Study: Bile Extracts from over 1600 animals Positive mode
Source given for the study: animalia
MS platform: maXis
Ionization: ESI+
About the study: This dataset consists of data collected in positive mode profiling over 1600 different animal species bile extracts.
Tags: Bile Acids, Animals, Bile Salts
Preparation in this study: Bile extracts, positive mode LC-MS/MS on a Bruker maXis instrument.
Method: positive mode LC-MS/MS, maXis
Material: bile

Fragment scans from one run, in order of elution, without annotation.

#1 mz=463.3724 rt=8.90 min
[
463.374: 1000
461.346: 106
461.388: 94
309.200: 74
158.956: 51
149.026: 45
460.379: 40
461.303: 40
419.318: 36
109.108: 36
221.229: 33
461.228: 33
133.056: 31
425.334: 31
]

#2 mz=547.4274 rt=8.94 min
[
547.428: 1000
545.460: 431
545.418: 389
298.336: 141
544.509: 99
544.436: 73
447.326: 67
517.374: 63
545.279: 59
507.366: 57
517.425: 56
545.245: 54
487.408: 46
223.128: 44
]

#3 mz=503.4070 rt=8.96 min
[
503.403: 1000
501.417: 370
501.333: 115
459.360: 97
252.874: 85
462.384: 67
460.359: 63
500.478: 63
135.001: 60
461.373: 54
465.299: 52
184.885: 49
463.310: 49
486.350: 48
]

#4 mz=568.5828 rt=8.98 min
[
568.581: 1000
158.969: 65
566.562: 57
226.958: 36
429.339: 20
497.396: 18
499.409: 18
565.454: 18
433.374: 14
498.393: 14
566.411: 13
184.883: 12
565.327: 12
226.882: 11
]

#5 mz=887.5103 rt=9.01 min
[
887.509: 1000
226.945: 43
463.372: 36
885.485: 34
449.341: 28
885.428: 21
433.382: 21
443.310: 20
216.912: 20
786.542: 19
437.207: 19
473.395: 19
365.232: 17
469.326: 17
]

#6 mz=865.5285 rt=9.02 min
[
785.569: 1000
786.578: 439
767.558: 249
768.563: 149
787.578: 107
786.453: 55
158.969: 49
253.195: 47
749.560: 42
]

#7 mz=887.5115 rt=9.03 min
[
887.510: 1000
885.471: 28
142.941: 26
226.955: 26
885.512: 25
767.565: 21
449.359: 21
461.398: 20
184.077: 17
769.556: 16
487.420: 15
335.232: 14
146.984: 14
436.378: 13
]

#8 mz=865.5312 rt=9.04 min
[
785.572: 1000
786.575: 481
767.555: 290
768.576: 162
787.599: 145
750.558: 71
749.563: 52
709.550: 50
226.949: 48
749.533: 46
158.965: 46
863.517: 42
]

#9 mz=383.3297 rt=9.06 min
[
383.325: 1000
161.097: 137
135.120: 113
105.075: 102
109.104: 95
247.240: 83
149.134: 80
185.137: 76
215.179: 70
107.048: 66
381.333: 63
142.080: 62
271.208: 58
147.120: 57
]

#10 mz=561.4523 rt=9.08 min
[
561.446: 1000
559.474: 648
558.474: 138
487.419: 111
558.565: 111
521.370: 91
489.361: 75
517.360: 73
187.111: 69
558.385: 68
447.308: 64
462.373: 62
559.564: 62
181.082: 61
]

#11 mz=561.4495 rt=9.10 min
[
561.449: 1000
559.481: 499
559.446: 385
558.539: 159
558.466: 116
558.586: 107
559.312: 102
259.137: 80
461.368: 80
559.558: 75
491.364: 74
218.915: 72
298.348: 63
419.344: 62
]

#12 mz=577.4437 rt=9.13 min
[
575.466: 1000
577.439: 547
575.369: 172
575.540: 157
575.339: 132
375.328: 131
574.487: 124
237.143: 121
153.056: 106
475.391: 106
377.302: 104
134.999: 101
574.529: 98
295.184: 93
]

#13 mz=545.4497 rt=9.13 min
[
545.451: 1000
543.444: 259
505.345: 165
542.570: 83
542.509: 77
200.955: 76
542.468: 66
543.553: 64
137.044: 59
506.336: 58
253.889: 50
542.330: 49
135.009: 46
543.343: 45
]

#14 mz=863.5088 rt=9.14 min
[
863.508: 1000
785.567: 292
786.578: 110
226.943: 60
861.521: 50
767.541: 43
787.583: 43
861.650: 38
142.941: 36
216.926: 34
785.450: 31
861.611: 30
309.101: 29
447.318: 29
]

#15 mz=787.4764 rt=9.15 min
[
787.476: 1000
184.075: 135
711.565: 86
785.595: 54
785.449: 46
142.942: 42
561.438: 41
785.497: 40
667.521: 32
711.493: 31
184.045: 30
785.186: 30
185.075: 30
235.172: 30
]

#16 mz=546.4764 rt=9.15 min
[
546.468: 1000
544.472: 210
507.358: 185
543.430: 166
543.476: 165
543.375: 132
270.234: 122
506.348: 107
298.274: 95
544.286: 89
305.203: 85
119.088: 83
505.357: 80
158.965: 80
]

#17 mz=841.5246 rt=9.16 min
[
761.570: 1000
762.576: 775
184.076: 235
743.565: 233
744.560: 178
761.449: 177
763.578: 176
226.946: 141
839.501: 101
363.233: 97
743.507: 93
250.177: 92
787.478: 91
721.574: 84
]

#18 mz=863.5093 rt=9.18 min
[
863.510: 1000
785.580: 183
861.627: 125
786.566: 117
785.531: 89
184.079: 80
787.578: 59
860.635: 57
788.604: 56
749.555: 51
382.248: 51
767.481: 49
859.609: 49
184.021: 48
]

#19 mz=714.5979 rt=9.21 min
[
714.599: 1000
696.593: 106
697.602: 66
712.563: 64
711.550: 51
497.271: 50
419.303: 36
566.417: 35
498.282: 33
712.516: 32
265.129: 32
711.684: 29
326.248: 29
629.516: 26
]

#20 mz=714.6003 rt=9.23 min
[
714.598: 1000
497.277: 186
712.577: 73
498.275: 71
711.529: 69
711.493: 64
696.579: 62
601.480: 42
615.486: 40
712.514: 35
712.475: 35
335.218: 30
711.378: 29
219.175: 28
]

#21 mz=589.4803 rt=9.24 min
[
589.472: 1000
587.472: 817
586.484: 165
587.400: 148
489.389: 134
559.458: 128
587.362: 110
586.556: 97
153.053: 92
569.494: 92
487.377: 77
321.200: 75
487.406: 74
532.451: 66
]

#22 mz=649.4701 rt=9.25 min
[
649.463: 1000
409.252: 945
264.270: 599
647.520: 572
241.214: 504
647.484: 460
646.528: 233
410.250: 204
265.273: 171
169.050: 151
242.216: 112
153.053: 99
209.081: 94
491.383: 83
]

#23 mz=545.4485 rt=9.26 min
[
545.450: 1000
543.477: 224
543.401: 147
543.438: 145
503.377: 66
543.546: 57
542.549: 55
505.327: 55
135.009: 49
270.239: 40
502.393: 38
513.418: 38
526.497: 38
507.297: 37
]

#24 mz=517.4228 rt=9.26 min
[
517.419: 1000
515.424: 354
476.394: 97
473.384: 90
515.343: 67
514.404: 62
474.380: 53
500.461: 53
514.366: 49
484.418: 47
209.113: 44
477.410: 43
479.330: 41
343.986: 38
]

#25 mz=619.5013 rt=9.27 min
[
617.486: 1000
617.505: 970
619.493: 687
540.005: 672
558.005: 288
455.989: 262
616.487: 231
477.974: 222
519.394: 199
517.421: 193
393.968: 189
413.984: 167
415.965: 157
615.499: 119
]

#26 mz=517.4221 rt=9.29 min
[
517.415: 1000
515.443: 510
498.430: 99
264.272: 96
514.355: 94
515.330: 93
475.381: 81
514.425: 75
476.394: 74
514.538: 74
498.511: 56
514.504: 56
445.267: 53
488.381: 51
]

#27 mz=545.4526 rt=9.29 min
[
545.454: 1000
543.445: 279
543.484: 252
505.349: 84
506.339: 72
543.116: 69
543.351: 64
542.118: 59
542.456: 56
499.351: 56
203.086: 55
501.396: 54
233.233: 53
251.145: 50
]

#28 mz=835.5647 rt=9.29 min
[
835.554: 1000
595.341: 475
596.340: 226
226.945: 190
241.216: 170
449.279: 165
356.136: 158
355.143: 143
409.243: 138
635.382: 124
241.198: 121
158.960: 119
636.381: 111
449.376: 106
]

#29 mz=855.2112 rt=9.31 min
[
855.215: 1000
787.476: 146
788.490: 82
356.059: 77
226.952: 54
853.659: 48
357.070: 47
413.330: 46
222.114: 45
184.071: 44
355.070: 40
339.191: 39
375.094: 36
362.022: 36
]

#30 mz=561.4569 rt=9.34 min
[
559.462: 1000
561.453: 807
521.399: 130
521.365: 113
558.458: 107
517.350: 95
542.458: 78
559.338: 77
559.226: 61
523.398: 55
542.415: 55
519.367: 54
531.440: 51
528.416: 50
]
